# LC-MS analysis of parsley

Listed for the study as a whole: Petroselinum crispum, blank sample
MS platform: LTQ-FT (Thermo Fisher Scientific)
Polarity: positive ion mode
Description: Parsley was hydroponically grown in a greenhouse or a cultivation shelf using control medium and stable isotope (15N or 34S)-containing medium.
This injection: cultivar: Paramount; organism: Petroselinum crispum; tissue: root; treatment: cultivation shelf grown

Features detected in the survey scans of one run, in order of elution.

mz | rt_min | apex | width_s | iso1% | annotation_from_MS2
225.164 | 87.12 | 2.8e5 | 46 | - |
266.190 | 87.12 | 2.6e5 | 46 | - |
517.717 | 87.12 | 2.2e5 | 60 | - |
516.974 | 87.12 | 2.1e5 | 78 | - |
612.648 | 87.12 | 2.1e5 | 46 | - |
675.743 | 87.12 | 2.0e5 | 60 | - |
750.205 | 87.12 | 1.9e5 | 60 | - |
959.690 | 87.12 | 1.8e5 | 146 | - |
562.072 | 87.12 | 1.7e5 | 45 | - |
325.227 | 87.12 | 1.7e5 | 46 | - |
1127.641 | 87.12 | 1.1e5 | 62 | - |
518.839 | 87.12 | 9.8e4 | 76 | - |
253.086 | 87.12 | 8.7e4 | 76 | - |
475.298 | 87.12 | 6.0e4 | 94 | - |
401.195 | 87.86 | 1.6e6 | 65 | - | C23H29O6+
1124.114 | 88.14 | 1.9e4 | 106 | - |
341.250 | 88.44 | 3.6e4 | 297 | - |
473.253 | 88.74 | 2.8e5 | 71 | 29 |
324.207 | 88.74 | 3.1e4 | 455 | - |
171.076 | 88.74 | 1.6e4 | 264 | - |
808.624 | 89.32 | 1.7e5 | 69 | 42 |
496.339 | 89.62 | 3.3e6 | 69 | 26 | C24H51NO7P+
325.254 | 90.19 | 1.1e4 | 173 | - |
522.355 | 90.49 | 7.6e5 | 84 | 30 | C26H53NO7P+
518.463 | 90.49 | 3.0e4 | 155 | - |
653.529 | 90.72 | 1.6e4 | 206 | - |
282.279 | 91.03 | 1.0e5 | 122 | - | C18H36NO+
343.266 | 91.33 | 2.1e4 | 281 | - |
550.255 | 91.33 | 1.4e4 | 246 | - |
473.253 | 91.63 | 5.1e5 | 72 | 29 |
808.420 | 91.63 | 2.1e5 | 72 | 48 |
300.290 | 91.63 | 2.2e4 | 157 | - |
325.256 | 91.63 | 1.4e4 | 228 | - |
734.447 | 91.63 | 1.3e4 | 215 | - |
761.440 | 91.93 | 2.5e4 | 72 | - |
329.290 | 91.93 | 1.2e4 | 108 | - |
967.417 | 92.23 | 2.6e4 | 90 | - |
449.268 | 92.53 | 2.5e4 | 317 | - |
610.563 | 92.53 | 1.7e4 | 211 | - |
473.253 | 92.83 | 3.9e5 | 54 | - |
